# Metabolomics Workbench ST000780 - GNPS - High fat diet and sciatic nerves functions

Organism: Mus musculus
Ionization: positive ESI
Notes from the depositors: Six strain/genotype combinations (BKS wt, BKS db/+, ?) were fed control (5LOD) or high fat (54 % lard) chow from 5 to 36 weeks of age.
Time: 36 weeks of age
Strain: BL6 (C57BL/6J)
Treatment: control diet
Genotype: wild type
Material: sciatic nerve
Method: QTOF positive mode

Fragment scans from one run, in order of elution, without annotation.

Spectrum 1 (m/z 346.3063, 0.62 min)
Product m/z,Intensity
59.0629,51
83.0871,4
91.0567,16
95.0872,7
98.9849,50
100.1120,26
174.9911,22
176.9784,4
176.9957,11
250.9999,15
252.9944,31
254.2484,7
286.2202,18
311.1925,5
328.2453,5
329.0074,52
329.0819,10
329.1780,3
346.3094,100

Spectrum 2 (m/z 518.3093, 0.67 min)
Product m/z,Intensity
86.0623,1
100.1145,3
101.1174,2
103.0889,2
104.1082,100
104.1377,2
119.0838,3
415.2080,4
477.1234,8
483.3230,2
518.3162,47

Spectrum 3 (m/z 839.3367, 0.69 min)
Product m/z,Intensity
415.2059,2
425.1329,18
425.1839,8
425.2334,2
437.1869,27
437.2105,3
453.1644,100
455.1736,3
839.3295,10

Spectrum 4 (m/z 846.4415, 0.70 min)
Product m/z,Intensity
119.0862,12
135.0807,3
281.1380,7
295.1169,2
397.2007,2
415.2101,100
432.2366,46
846.4388,18

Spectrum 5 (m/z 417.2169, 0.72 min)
Product m/z,Intensity
91.0563,2
107.0849,1
108.0901,1
115.0554,1
117.0703,2
118.0706,1
119.0852,80
120.0887,51
121.0924,15
129.0518,1
133.0646,3
135.0784,6
136.0828,4
137.0840,2
282.1400,1
283.1414,2
297.1198,2
356.9457,1
399.2118,2
400.2595,1
400.3314,1
417.2175,100

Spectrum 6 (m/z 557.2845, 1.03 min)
Product m/z,Intensity
100.1127,82
119.0821,14
119.0918,10
120.0877,18
133.0847,12
135.0841,27
161.1285,47
162.1393,39
169.1035,9
213.1599,26
256.9685,17
261.1152,12
264.1380,15
275.1808,12
330.8770,13
338.9674,13
348.9625,13
363.1071,14
372.2276,31
374.9254,14
385.2790,100
385.3127,14
436.9389,30
437.1941,15
457.2369,11
457.2594,27
458.2588,82
458.2854,23
465.2456,15
496.9482,36
496.9700,24
497.1987,64
497.9493,12
514.9650,41
522.4060,20
539.2935,12

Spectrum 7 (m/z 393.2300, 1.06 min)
Product m/z,Intensity
113.0576,12
114.0615,6
149.0234,100
149.0369,17

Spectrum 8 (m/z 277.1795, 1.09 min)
Product m/z,Intensity
57.0753,4
58.0677,3
59.0635,3
98.9764,42
119.0885,3
131.0911,5
137.0597,10
152.0671,2
156.9368,4
157.0141,21
157.0534,4
158.0108,28
159.0002,7
159.0810,5
161.0954,7
165.0550,5
168.0890,4
173.1319,3
177.0743,3
179.1028,8
193.0660,6
202.0757,3
203.0892,4
203.1062,5
216.9502,3
217.0160,33
217.0442,26
218.0151,3
221.1160,42
231.0708,3
231.1008,5
233.0585,5
235.1676,35
259.0658,4
259.2157,3
277.1814,100

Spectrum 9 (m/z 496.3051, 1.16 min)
Product m/z,Intensity
55.0550,1
69.0350,1
83.0868,2
89.0634,1
91.0537,1
100.1121,28
111.0489,1
119.0849,7
124.9988,1
129.0563,2
133.0876,1
135.0809,1
182.9898,1
184.0694,4
184.0802,1
185.0807,3
186.0726,1
263.1257,51
283.1719,2
283.1983,2
311.2549,2
334.2893,2
395.9271,1
397.2012,52
437.2135,2
479.4126,2
496.3045,100

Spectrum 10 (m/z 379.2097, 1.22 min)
Product m/z,Intensity
56.0608,4
71.0854,2
98.9735,5
100.1124,49
101.1115,16
149.0214,29
214.9531,100
214.9763,8
232.9657,11
256.9674,42
256.9998,14
258.9458,14
258.9648,30
279.1532,3
280.0973,31
319.0058,19
319.0638,10
344.2856,13
379.2079,28

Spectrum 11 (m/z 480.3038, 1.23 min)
Product m/z,Intensity
71.0889,2
95.0846,4
133.0879,3
165.0902,6
177.1168,10
207.0345,8
209.1182,5
223.0619,11
247.2153,6
256.9692,3
266.9983,9
281.0506,11
308.2921,100
308.3280,2
326.3018,5
337.2721,7
355.0689,7
420.1816,8
421.2274,13
471.8247,19
480.3104,3

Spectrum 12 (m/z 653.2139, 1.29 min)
Product m/z,Intensity
59.0628,11
184.0706,2
653.2175,100

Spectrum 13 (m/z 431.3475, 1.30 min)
Product m/z,Intensity
59.0623,98
116.9691,6
152.9952,1
177.0179,2
195.0346,23
237.0813,41
431.3489,100

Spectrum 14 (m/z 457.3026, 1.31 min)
Product m/z,Intensity
59.0621,41
135.0765,1
161.1246,3
161.1335,2
214.1645,8
232.9795,7
256.9620,4
314.9847,16
323.2224,5
374.9319,2
396.9696,8
396.9893,10
399.2435,5
399.2649,10
399.3297,8
457.3018,100

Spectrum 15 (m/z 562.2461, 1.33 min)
Product m/z,Intensity
192.9561,3
321.1932,2
321.2109,2
457.2005,100
475.2101,38
532.2431,13
562.2429,88

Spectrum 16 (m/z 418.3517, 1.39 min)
Product m/z,Intensity
59.0620,2
100.1138,2
127.0885,2
139.1234,6
256.9579,22
365.3258,15
383.2881,3
383.3282,27
401.3356,38
418.3495,100

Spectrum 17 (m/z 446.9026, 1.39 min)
Product m/z,Intensity
59.0630,10
195.0329,46
387.2459,100
388.2625,49
389.0708,7

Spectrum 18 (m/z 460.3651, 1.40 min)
Product m/z,Intensity
88.0758,100
119.0883,26
133.0639,4
133.0818,4
135.0825,20
233.1548,26
245.2226,3
288.2595,10
288.2709,50
306.2768,75
386.2490,15
442.2776,50
443.2727,8
458.8422,12
460.3677,98

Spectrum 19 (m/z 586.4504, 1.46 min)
Product m/z,Intensity
85.0983,1
89.0557,1
89.0638,1
133.0850,8
177.1120,3
184.0742,5
195.0409,2
199.2028,2
239.1607,1
243.2349,1
262.0408,1
392.3089,3
415.2516,3
415.2826,2
512.1845,1
523.2568,4
523.2924,1
526.2635,1
569.3997,5
569.4233,16
586.4492,100

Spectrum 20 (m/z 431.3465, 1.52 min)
Product m/z,Intensity
59.0627,58
59.0849,2
60.0136,1
60.0645,1
116.9670,8
134.9790,3
134.9896,1
195.0365,24
237.0817,32
251.1784,6
273.1823,2
311.2209,5
371.2565,2
431.3472,100

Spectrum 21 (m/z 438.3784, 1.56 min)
Product m/z,Intensity
88.0800,5
89.0639,26
125.0937,7
133.0872,22
143.1052,2
149.0233,13
177.1107,7
239.1474,79
256.9620,9
316.9831,10
317.1735,7
318.1804,36
339.2919,4
375.3079,13
395.2506,3
403.2410,6
403.3062,6
421.2486,9
421.3427,26
421.3610,7
421.3789,9
438.3745,100

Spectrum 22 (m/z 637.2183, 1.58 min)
Product m/z,Intensity
59.0639,12
577.2291,2
637.2264,100

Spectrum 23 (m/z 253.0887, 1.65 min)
Product m/z,Intensity
59.0632,41
88.9375,3
114.9518,3
116.9682,66
134.9779,5
152.9878,3
195.0359,100
253.0915,12

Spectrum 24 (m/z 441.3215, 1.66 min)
Product m/z,Intensity
59.0623,55
133.0867,14
235.1441,9
315.1777,92
364.1983,12
380.9524,60
383.3086,100
423.2401,13
424.2526,50

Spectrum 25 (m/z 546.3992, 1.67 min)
Product m/z,Intensity
86.0965,3
89.0615,4
104.1073,18
121.0672,5
124.9986,7
133.0856,10
149.0939,7
165.0964,3
166.0598,5
177.1115,8
184.0732,100
209.1144,3
217.0181,29
218.0210,7
232.9845,7
247.2010,8
247.2167,5
258.1039,4
291.2320,19
315.1684,4
335.2611,4
339.2844,4
363.2893,4
403.2346,28
427.0201,3
441.2332,8
441.2465,3
449.3826,5
459.2419,12
466.4132,3
487.2047,7
487.2288,10
487.2641,8
488.2054,3
528.3455,35
529.3705,72

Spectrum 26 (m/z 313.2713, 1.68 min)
Product m/z,Intensity
59.0631,12
65.0402,9
91.0550,81
121.0285,4
149.0230,100
205.0792,8
205.0917,26
222.7958,8
227.1799,20
229.7494,4
296.1973,18
296.2228,14
313.2704,55

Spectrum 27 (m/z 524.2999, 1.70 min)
Product m/z,Intensity
81.0799,2
86.0962,4
87.1003,1
88.0401,4
106.0488,2
125.0007,5
126.0023,3
127.0055,2
135.1193,3
155.0230,5
173.0184,4
173.0255,1
184.0723,98
185.0767,40
186.0770,21
195.0285,2
195.0432,5
258.1130,2
265.2508,3
339.2876,100
341.2845,4
352.2834,8
419.2580,10
506.2888,23
506.3528,14
522.6558,4
524.2981,88

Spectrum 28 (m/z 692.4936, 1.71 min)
Product m/z,Intensity
104.1064,4
121.0575,1
133.0883,2
177.1169,1
184.0764,3
185.0754,3
239.2377,2
261.2207,1
293.1786,3
305.2457,4
315.2708,1
331.2611,1
459.2394,7
459.2585,1
478.3288,3
479.3326,3
496.3197,3
496.3342,4
497.3448,23
498.3433,46
518.3173,47
528.3300,15
577.4803,2
577.5187,18
577.5515,5
632.2661,4
632.3136,4
675.4559,16
675.4818,9
692.4926,100

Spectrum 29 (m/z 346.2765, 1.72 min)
Product m/z,Intensity
81.0706,1
91.0559,3
98.9815,7
100.1138,2
105.0710,2
119.0876,9
120.0957,2
131.0839,11
131.0981,1
133.1035,8
154.0731,3
163.1100,7
171.1179,1
193.1137,2
193.1251,7
203.1702,3
237.1609,5
241.1606,2
252.9951,2
267.1688,6
286.2174,7
293.2513,2
328.3087,4
329.0098,8
329.0804,19
329.2461,4
346.2734,100

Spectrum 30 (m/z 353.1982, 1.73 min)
Product m/z,Intensity
59.0661,1
146.8737,3
148.8895,6
195.0350,4
232.9852,14
250.9900,4
292.2346,1
293.0015,15
293.1773,100
293.2134,2
294.1774,4
311.0124,3
311.0327,1
311.1916,13
353.2002,5

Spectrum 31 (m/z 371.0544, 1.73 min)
Product m/z,Intensity
59.0628,28
71.0893,2
85.1001,2
89.0575,3
116.9684,46
118.9820,12
121.0647,1
129.0514,2
133.0981,3
165.0915,3
195.0350,72
195.0486,18
227.1297,18
268.2581,7
268.2753,11
310.9929,12
328.9980,5
329.0138,21
354.2808,17
371.0508,100

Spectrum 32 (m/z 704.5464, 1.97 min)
Product m/z,Intensity
89.0583,3
131.0672,1
133.0850,2
133.0908,1
134.0905,2
177.1124,6
184.0731,17
195.0309,1
221.1493,1
372.2304,1
372.2563,1
401.1803,1
426.3613,1
460.2706,1
461.2908,1
492.3486,2
503.3047,1
504.3088,5
504.3302,1
505.3108,11
508.7390,1
510.3136,2
510.3550,53
522.3549,1
532.3339,1
532.3455,1
540.2291,1
544.3398,2
546.3802,1
589.5482,1
642.3357,1
644.2167,1
687.5392,5
704.5415,100

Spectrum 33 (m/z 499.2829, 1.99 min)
Product m/z,Intensity
62.0607,3
195.0391,2
290.9318,14
308.3022,39
319.1798,37
319.2073,9
339.2910,32
345.9436,9
365.2302,6
373.9846,9
457.2030,92
468.7621,7
475.2222,26
499.2858,100

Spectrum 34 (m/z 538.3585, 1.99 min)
Product m/z,Intensity
59.0632,8
100.1134,8
104.1079,1
109.1021,2
184.0758,16
195.0332,3
263.1304,5
282.2993,5
283.0515,5
300.2907,2
305.1675,2
327.2072,1
339.2992,7
439.2464,22
439.2586,4
439.2784,4
457.2059,1
457.2285,6
462.2943,3
477.1884,6
478.1773,16
480.3037,29
480.3402,54
480.3833,7
505.1429,5
520.3096,2
538.3564,100

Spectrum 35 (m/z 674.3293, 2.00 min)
Product m/z,Intensity
116.9694,6
152.9894,3
184.0695,5
195.0366,100
339.2858,24
480.3073,78
480.3417,93
534.2969,3
549.0103,25

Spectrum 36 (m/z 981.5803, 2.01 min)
Product m/z,Intensity
441.2427,2
459.2491,23
502.2872,100
502.3415,3
544.3508,1
768.4528,2
981.5861,72

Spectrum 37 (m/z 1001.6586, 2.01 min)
Product m/z,Intensity
184.0756,3
522.3521,100
940.5074,5

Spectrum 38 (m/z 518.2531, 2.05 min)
Product m/z,Intensity
83.0900,1
100.1120,1
104.1084,8
116.9661,2
133.0874,1
136.9304,6
146.9851,4
161.9638,2
174.9469,2
192.9571,13
195.0347,18
313.2699,8
319.1904,2
398.2548,10
401.1804,2
456.1438,2
457.2016,88
458.2759,5
459.2454,45
475.2225,25
477.1871,1
518.2604,100

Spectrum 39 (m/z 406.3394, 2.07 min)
Product m/z,Intensity
59.0626,100
59.0901,2
88.0784,1
100.1123,3
122.0290,2
149.0411,1
167.0558,1
173.1265,1
190.8449,2
195.0322,2
195.0415,1
207.0343,10
223.0672,18
281.0526,18
297.0851,7
304.9100,2
389.1122,8
406.3408,61

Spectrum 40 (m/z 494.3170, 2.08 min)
Product m/z,Intensity
116.9678,11
134.9789,2
195.0361,100
282.2799,6
300.2902,4
477.3050,1
494.3164,20
